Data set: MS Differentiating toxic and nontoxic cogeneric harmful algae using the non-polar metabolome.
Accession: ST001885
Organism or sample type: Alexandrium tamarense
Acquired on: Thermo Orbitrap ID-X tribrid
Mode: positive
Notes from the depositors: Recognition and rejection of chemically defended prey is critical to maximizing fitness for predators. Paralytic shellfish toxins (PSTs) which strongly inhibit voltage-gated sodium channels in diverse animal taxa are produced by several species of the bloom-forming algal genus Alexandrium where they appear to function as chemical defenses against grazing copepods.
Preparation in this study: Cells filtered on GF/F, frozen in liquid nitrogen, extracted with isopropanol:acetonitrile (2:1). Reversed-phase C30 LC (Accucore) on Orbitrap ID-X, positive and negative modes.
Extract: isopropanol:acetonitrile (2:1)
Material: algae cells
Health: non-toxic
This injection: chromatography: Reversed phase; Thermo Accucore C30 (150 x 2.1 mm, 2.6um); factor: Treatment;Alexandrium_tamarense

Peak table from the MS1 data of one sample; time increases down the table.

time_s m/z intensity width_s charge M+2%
455 1613.366 7.3e5 3 1 71
455 954.754 6.2e5 5 1 -
455 1592.305 5.5e5 3 1 52
455 861.637 5.5e5 4 1 57
455 173.449 4.6e5 9 - -
455 1475.199 4.3e5 6 1 40
455 1466.418 3.9e5 4 - -
455 898.749 3.8e5 3 1 -
455 1587.350 3.4e5 3 1 87
455 1668.337 3.1e5 3 1 -
455 495.441 2.8e5 4 - -
455 459.424 2.7e5 19 - -
455 1638.369 2.7e5 2 1 -
455 1663.381 2.6e5 3 1 -
456 924.801 2.7e6 4 1 21
456 819.647 2.0e6 4 1 18
456 884.770 2.0e6 4 1 15
456 868.739 1.8e6 3 1 -
456 898.786 1.4e6 4 1 -
456 802.692 5.6e5 4 1 -
456 1644.335 4.8e5 4 - -
456 1185.924 2.9e5 4 1 -
456 882.755 2.9e5 3 1 -
456 1642.321 2.6e5 2 1 -
456 896.770 3.9e5 4 1 -
456 1901.205 2.8e5 6 1 103
457 832.697 9.1e5 4 1 21
457 1433.152 6.1e5 4 1 63
457 1558.130 5.5e5 3 1 52
457 866.781 4.7e5 4 1 -
457 995.789 4.1e5 4 - -
457 926.817 2.2e6 7 1 23
457 1459.168 8.9e5 4 1 60
457 1672.176 5.7e5 4 1 89
457 1573.215 3.5e5 4 1 66
457 1721.371 2.8e5 8 - -
457 1520.093 2.7e5 3 1 -
458 1718.431 3.6e5 3 - -
458 872.762 2.8e5 5 - -
458 863.653 2.8e5 5 1 -
